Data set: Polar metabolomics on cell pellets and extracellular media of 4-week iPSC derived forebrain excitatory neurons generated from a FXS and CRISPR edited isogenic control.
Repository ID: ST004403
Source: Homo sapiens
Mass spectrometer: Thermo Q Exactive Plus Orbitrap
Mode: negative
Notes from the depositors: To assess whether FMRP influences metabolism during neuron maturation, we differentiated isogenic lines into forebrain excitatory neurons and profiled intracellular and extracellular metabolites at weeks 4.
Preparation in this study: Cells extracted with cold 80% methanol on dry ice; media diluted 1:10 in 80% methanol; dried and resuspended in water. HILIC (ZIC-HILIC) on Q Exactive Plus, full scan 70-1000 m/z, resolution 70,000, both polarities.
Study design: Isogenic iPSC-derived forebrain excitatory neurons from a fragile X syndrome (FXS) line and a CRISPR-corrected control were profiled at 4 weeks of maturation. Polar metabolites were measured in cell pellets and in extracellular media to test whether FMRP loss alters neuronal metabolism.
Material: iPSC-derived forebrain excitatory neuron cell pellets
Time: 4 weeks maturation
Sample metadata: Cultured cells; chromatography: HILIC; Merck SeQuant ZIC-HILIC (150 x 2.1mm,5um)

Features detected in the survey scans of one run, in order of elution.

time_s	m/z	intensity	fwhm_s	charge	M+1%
487	404.105	2.1e5	8	1	11
487	496.179	2.1e5	10	1	21
487	141.020	2.1e5	7	-	-
487	137.071	2.0e5	20	-	-
487	217.084	1.9e5	10	-	-
487	194.056	1.8e5	11	-	-
487	181.051	1.8e5	11	-	-
487	220.084	1.8e5	10	-	-
488	662.103	1.1e6	17	1	24
488	89.013	5.1e5	17	-	-
488	158.035	4.6e5	17	-	-
488	169.051	4.3e5	10	-	-
488	172.051	3.0e5	13	-	-
488	217.073	2.9e5	14	-	-
488	144.019	2.5e5	17	-	-
488	207.088	2.3e5	18	-	-
488	218.104	2.0e5	17	-	-
488	261.073	1.8e5	17	-	-
488	215.057	1.7e5	8	-	-
489	146.035	9.9e5	17	-	-
489	225.089	7.9e5	10	-	-
489	213.089	6.8e5	17	-	-
489	210.078	6.6e5	17	-	-
489	200.094	5.4e5	17	-	-
489	199.062	4.7e5	11	-	-
489	76.987	4.3e5	6	-	-
489	230.105	3.9e5	13	-	-
489	211.073	3.7e5	23	-	-
489	185.046	3.5e5	11	-	-
489	118.004	3.4e5	13	-	-
489	182.046	3.3e5	11	-	-
489	213.078	3.3e5	11	-	-
489	242.105	3.0e5	14	-	-
489	148.062	3.0e5	14	-	-
489	172.070	2.7e5	13	-	-
489	197.083	2.7e5	13	-	-
489	227.105	2.6e5	14	-	-
489	201.089	2.3e5	14	-	-
489	164.065	2.1e5	16	-	-
489	125.071	2.0e5	18	-	-
489	149.071	2.0e5	16	-	-
489	178.073	2.0e5	7	-	-
489	164.057	2.0e5	13	-	-
489	180.041	2.0e5	11	-	-
489	176.065	2.0e5	8	-	-
489	187.073	1.8e5	10	-	-
489	242.068	1.8e5	6	-	-
489	160.070	1.7e5	20	-	-
489	234.100	1.7e5	10	-	-
490	488.163	3.5e5	10	1	19
491	94.003	7.4e5	8	-	-
491	117.020	6.2e5	10	-	-
491	108.038	5.6e5	18	-	-
491	159.030	4.4e5	14	-	-
491	104.024	3.4e5	13	-	-
491	143.035	3.3e5	17	-	-
491	97.003	2.6e5	17	-	-
491	123.030	2.5e5	10	-	-
491	108.032	2.3e5	13	-	-
491	189.041	2.3e5	16	-	-
491	123.038	1.8e5	10	-	-
492	135.019	4.6e5	14	-	-
492	255.100	3.9e5	12	1	4
492	187.081	2.1e5	13	-	-
492	167.057	1.9e5	11	-	-
492	314.097	2.6e5	10	1	9
494	99.044	5.5e5	33	-	-
494	328.059	2.2e5	24	-	-
494	328.128	1.7e5	11	-	-
496	228.089	6.0e5	3	-	-
496	244.084	2.6e5	4	-	-
496	115.014	1.8e5	4	-	-
498	115.002	1.0e6	10	-	-
498	174.022	3.7e5	6	-	-
499	174.032	1.2e6	11	-	-
499	174.114	3.4e5	10	-	-
501	78.958	1.2e6	6	-	-
501	146.035	5.7e5	6	-	-
501	146.054	3.7e5	6	-	-
501	174.054	2.8e5	6	-	-
501	230.105	2.5e5	3	-	-
501	229.084	2.4e5	3	-	-
501	227.105	2.1e5	4	-	-
501	252.100	1.9e5	3	-	-
504	315.081	4.1e5	20	-	-
504	343.076	2.4e5	22	-	-
504	71.012	2.0e5	33	-	-
506	174.016	3.7e5	13	-	-
506	371.071	1.7e5	30	-	-
508	174.027	5.8e5	10	-	-
508	122.984	4.7e5	11	-	-
508	152.001	4.0e5	30	-	-
509	174.025	8.1e5	13	-	-
509	173.965	6.5e5	4	-	-
509	71.012	2.7e5	14	-	-
511	174.056	6.5e5	11	-	-
511	133.065	1.7e5	20	-	-
512	80.964	6.6e5	8	-	-
512	329.112	4.7e5	13	1	15
512	168.027	4.1e5	25	-	-
512	147.042	3.1e5	21	-	-
513	123.055	1.3e6	7	-	-
513	107.024	1.3e6	7	-	-
513	304.115	5.0e5	17	1	10
513	116.045	4.7e5	16	-	-
515	287.102	2.2e5	12	-	-
515	397.115	2.4e5	14	1	9
516	111.019	1.3e6	50	-	-
516	175.037	1.2e6	23	-	-
516	152.046	1.2e6	27	-	-
516	111.055	1.1e6	90	-	-
516	123.019	1.1e6	26	-	-
516	140.046	8.2e5	26	-	-
516	225.089	8.0e5	8	-	-
516	174.056	7.9e5	11	-	-
516	135.030	7.9e5	7	-	-
516	165.077	7.6e5	26	-	-
516	76.003	7.4e5	8	-	-
516	151.050	7.3e5	27	-	-
516	228.089	7.2e5	6	-	-
516	110.024	7.0e5	96	-	-
516	76.987	6.3e5	7	-	-
516	177.041	6.1e5	26	-	-
516	237.089	5.4e5	13	1	23
516	230.105	4.9e5	13	-	-
516	115.014	4.8e5	7	-	-
516	104.024	4.6e5	7	-	-
516	126.030	4.5e5	87	-	-
516	72.008	4.2e5	24	-	-
516	229.084	4.2e5	8	-	-
516	230.068	4.0e5	3	-	-
516	93.044	3.9e5	10	-	-
516	165.041	3.8e5	6	-	-
516	141.030	3.8e5	27	-	-
516	212.057	3.7e5	7	-	-
516	158.054	3.5e5	7	-	-
516	123.030	3.4e5	10	-	-
516	216.052	3.3e5	16	-	-
516	192.077	3.3e5	6	-	-
516	253.084	3.2e5	10	-	-
516	188.082	3.1e5	6	-	-
516	164.065	2.9e5	6	-	-
516	95.060	2.9e5	93	-	-
516	227.105	2.8e5	4	-	-
516	135.038	2.8e5	7	-	-
516	119.035	2.7e5	20	-	-
516	168.077	2.7e5	6	-	-
516	222.078	2.6e5	6	-	-
516	163.051	2.6e5	6	-	-
516	220.084	2.6e5	3	-	-
516	221.104	2.5e5	6	-	-
516	231.089	2.5e5	6	-	-
516	226.084	2.4e5	4	-	-
516	252.100	2.4e5	11	-	-
516	188.046	2.4e5	6	-	-
516	100.998	2.3e5	6	-	-
516	167.045	2.3e5	30	-	-
516	190.081	2.3e5	10	-	-
516	186.041	2.2e5	8	-	-
516	284.127	2.1e5	4	-	-
516	273.111	2.1e5	4	-	-
516	248.079	2.0e5	4	-	-
516	231.100	2.0e5	13	-	-
516	265.121	2.0e5	4	-	-
516	242.068	2.0e5	11	-	-
516	247.094	1.9e5	7	-	-
516	235.083	1.8e5	3	-	-
516	167.056	1.8e5	8	-	-
516	224.058	1.8e5	6	-	-
516	240.100	1.7e5	9	-	-
518	150.030	1.0e6	27	-	-
518	95.960	7.6e5	14	-	-
518	151.062	6.2e5	13	-	-
518	158.071	5.4e5	50	-	-
518	149.035	5.3e5	26	-	-
518	93.033	4.9e5	195	-	-
518	217.073	4.7e5	48	-	-
518	213.078	4.2e5	38	-	-
518	174.021	4.0e5	14	-	-
518	174.061	3.2e5	6	-	-
518	115.022	2.8e5	14	-	-
518	84.019	2.7e5	7	-	-
518	217.084	2.0e5	6	-	-
519	122.984	1.0e6	16	-	-
519	152.011	7.0e5	18	-	-
519	228.064	6.0e5	13	-	-
519	241.084	5.6e5	8	-	-
519	243.100	5.5e5	13	-	-
519	240.089	4.2e5	6	-	-
519	280.036	4.2e5	10	-	-
519	232.084	4.1e5	6	-	-
519	234.100	2.8e5	3	-	-
519	109.003	2.8e5	11	-	-
519	266.116	2.2e5	13	-	-
519	297.111	1.9e5	4	-	-
519	285.111	1.8e5	13	-	-
519	246.063	1.8e5	4	-	-
520	174.052	4.8e5	4	-	-
520	173.967	4.4e5	7	-	-
520	245.062	3.1e5	10	-	-
520	115.058	2.1e5	99	-	-
520	196.022	2.0e5	17	-	-
522	174.025	3.7e5	8	-	-
522	174.016	2.3e5	7	-	-
522	156.066	1.7e5	8	-	-
523	80.964	5.9e5	6	-	-
523	134.046	5.8e5	47	-	-
523	201.089	2.8e5	44	-	-
523	265.057	2.0e5	13	-	-
525	136.043	4.5e5	14	-	-
525	121.028	4.4e5	8	-	-
526	300.049	1.8e5	13	-	-
530	94.003	9.0e5	26	-	-
530	96.055	7.7e5	68	-	-
530	193.072	5.6e5	50	-	-
530	98.035	4.5e5	44	-	-
530	218.068	4.0e5	39	-	-
530	97.003	3.4e5	24	-	-
530	100.003	3.1e5	34	-	-
530	79.029	2.8e5	47	-	-
530	141.066	2.7e5	60	-	-
530	334.126	2.6e5	10	1	7
530	215.068	2.4e5	37	-	-
530	84.019	2.3e5	11	-	-
530	180.041	2.2e5	11	-	-
530	152.082	2.2e5	46	-	-
530	217.084	2.0e5	6	-	-
530	100.998	2.0e5	14	-	-
530	139.014	2.0e5	10	-	-
532	133.040	1.3e6	50	-	-
532	116.024	1.2e6	27	-	-
532	164.046	1.2e6	48	-	-
532	214.073	1.2e6	26	-	-
532	190.073	1.1e6	26	-	-
532	184.062	1.1e6	51	-	-
532	201.078	1.1e6	50	-	-
532	158.046	1.0e6	27	-	-
532	228.089	9.7e5	4	-	-
532	174.066	9.7e5	41	-	-
532	210.078	9.6e5	27	-	-
532	191.057	9.4e5	43	-	-
532	213.089	8.9e5	50	-	-
532	200.094	8.9e5	26	-	-
532	134.071	8.8e5	50	-	-
532	185.083	8.4e5	50	-	-
532	120.019	8.3e5	27	-	-
532	225.089	8.1e5	4	-	-
532	158.035	8.1e5	13	-	-
532	205.073	7.9e5	13	-	-
532	196.062	7.8e5	40	-	-
532	161.082	7.7e5	51	-	-
532	183.067	7.6e5	48	-	-
532	178.061	7.5e5	50	-	-
532	212.094	7.5e5	27	-	-
532	203.093	7.5e5	23	-	-
532	89.013	7.4e5	41	-	-
532	156.056	7.3e5	41	-	-
532	164.082	7.2e5	13	-	-
532	200.057	7.1e5	51	-	-
532	174.077	7.0e5	27	-	-
532	204.089	6.9e5	36	-	-
532	155.035	6.9e5	23	-	-
532	142.040	6.9e5	17	-	-
532	243.100	6.8e5	4	-	-
532	159.030	6.8e5	26	-	-
532	199.062	6.7e5	48	-	-
532	169.051	6.4e5	27	-	-
532	237.089	6.1e5	4	-	-
532	191.093	6.1e5	27	-	-
532	203.057	6.1e5	24	-	-
532	119.060	6.0e5	51	-	-
532	255.100	6.0e5	4	-	-
532	211.073	5.9e5	40	-	-
532	135.067	5.9e5	26	-	-
532	162.078	5.8e5	26	-	-
532	232.084	5.8e5	4	-	-
532	135.019	5.7e5	33	-	-
532	176.057	5.6e5	7	-	-
532	241.084	5.4e5	4	-	-
532	162.030	5.4e5	17	-	-
532	172.051	5.3e5	17	-	-
532	110.043	5.3e5	63	-	-
532	176.082	5.2e5	50	-	-
532	229.084	5.2e5	4	-	-
532	185.046	5.2e5	48	-	-
532	230.105	5.1e5	4	-	-
532	199.073	5.1e5	27	-	-
532	171.006	5.0e5	13	-	-
532	239.105	5.0e5	4	-	-
532	143.035	4.9e5	17	-	-
532	230.068	4.9e5	4	-	-
532	180.077	4.7e5	26	-	-
532	226.073	4.5e5	4	1	4
532	242.105	4.4e5	4	1	3
532	240.089	4.3e5	4	-	-
532	190.062	4.2e5	47	-	-
532	244.084	4.2e5	4	-	-
532	182.047	4.0e5	51	-	-
532	257.116	4.0e5	4	-	-
532	267.100	4.0e5	4	-	-
532	223.074	4.0e5	4	-	-
532	253.084	3.9e5	4	-	-
532	149.054	3.8e5	34	-	-
532	188.093	3.7e5	40	-	-
532	170.046	3.7e5	40	-	-
532	224.094	3.7e5	4	-	-
532	251.105	3.5e5	4	-	-
532	186.067	3.5e5	10	-	-
532	212.057	3.4e5	39	-	-
532	246.100	3.3e5	4	-	-
532	197.083	3.3e5	13	-	-
532	219.088	3.3e5	40	-	-
532	269.116	3.3e5	4	-	-
532	227.105	3.3e5	4	-	-
532	252.100	3.2e5	4	-	-
532	215.057	3.2e5	17	-	-
532	282.111	3.2e5	4	-	-
532	153.030	3.1e5	36	-	-
532	206.068	3.1e5	9	-	-
532	220.084	3.1e5	4	-	-
532	165.041	3.1e5	34	-	-
532	218.104	3.0e5	17	-	-
532	181.051	2.8e5	11	-	-
532	192.088	2.8e5	6	-	-
532	271.095	2.8e5	4	-	-
532	192.077	2.8e5	41	-	-
532	137.071	2.8e5	24	-	-
532	141.020	2.7e5	14	-	-
532	235.084	2.6e5	3	-	-
532	204.052	2.5e5	7	-	-
532	194.056	2.4e5	10	-	-
532	227.068	2.4e5	4	-	-
532	229.073	2.4e5	5	-	-
532	195.067	2.4e5	14	-	-
532	280.096	2.4e5	4	-	-
532	109.003	2.4e5	10	-	-
532	257.080	2.3e5	4	-	-
532	239.069	2.3e5	4	-	-
532	156.041	2.3e5	11	-	-
532	273.111	2.3e5	5	-	-
532	221.068	2.2e5	4	-	-
532	125.071	2.2e5	34	-	-
532	207.052	2.2e5	24	-	-
532	249.090	2.2e5	7	-	-
532	253.121	2.2e5	4	-	-
532	208.062	2.2e5	4	-	-
532	256.084	2.1e5	4	-	-
532	259.095	2.1e5	7	-	-
532	168.077	2.1e5	17	-	-
532	254.105	2.1e5	4	-	-
532	247.094	2.1e5	9	-	-
532	235.074	2.1e5	4	-	-
532	238.073	2.1e5	6	-	-
532	238.085	2.1e5	4	-	-
532	164.057	2.0e5	16	-	-
532	294.111	2.0e5	5	-	-
532	296.127	1.9e5	7	-	-
532	127.014	1.9e5	23	-	-
532	226.110	1.9e5	4	-	-
532	167.057	1.8e5	14	-	-
532	233.104	1.8e5	4	-	-
532	260.079	1.8e5	4	-	-
532	140.034	1.8e5	40	-	-
532	270.111	1.8e5	7	-	-
532	199.098	1.8e5	6	-	-
532	228.053	1.8e5	4	-	-
532	283.095	1.7e5	7	-	-
532	256.095	1.7e5	5	-	-
532	299.126	1.7e5	4	-	-
535	426.023	5.9e5	13	1	10
536	80.964	6.2e5	26	-	-
536	119.035	2.4e5	6	-	-
536	96.044	2.0e5	50	-	-
538	145.061	1.8e5	11	-	-
538	294.084	1.8e5	10	-	-
539	192.017	4.3e5	13	-	-
539	120.980	2.4e5	11	-	-
539	487.101	2.3e5	14	1	13
539	288.006	2.2e5	11	-	-
539	246.062	1.8e5	12	-	-
539	421.065	5.8e5	10	1	12
540	232.010	4.4e5	13	-	-
540	99.008	3.0e5	21	-	-
543	121.029	4.9e5	16	-	-
543	258.039	3.6e5	13	-	-
545	87.007	1.2e6	21	-	-
545	101.023	1.2e6	60	-	-
545	203.067	2.5e5	19	-	-
545	613.141	2.2e5	15	1	24
545	83.013	1.9e5	83	-	-
545	233.078	1.8e5	21	-	-
546	173.083	1.1e6	50	-	-
546	111.008	4.0e5	19	-	-
546	226.073	3.9e5	23	-	-
546	115.029	3.9e5	47	-	-
546	209.030	3.9e5	19	-	-
546	224.094	3.1e5	14	-	-
546	178.073	2.6e5	39	-	-
546	197.058	2.2e5	21	-	-
546	141.020	2.1e5	21	-	-
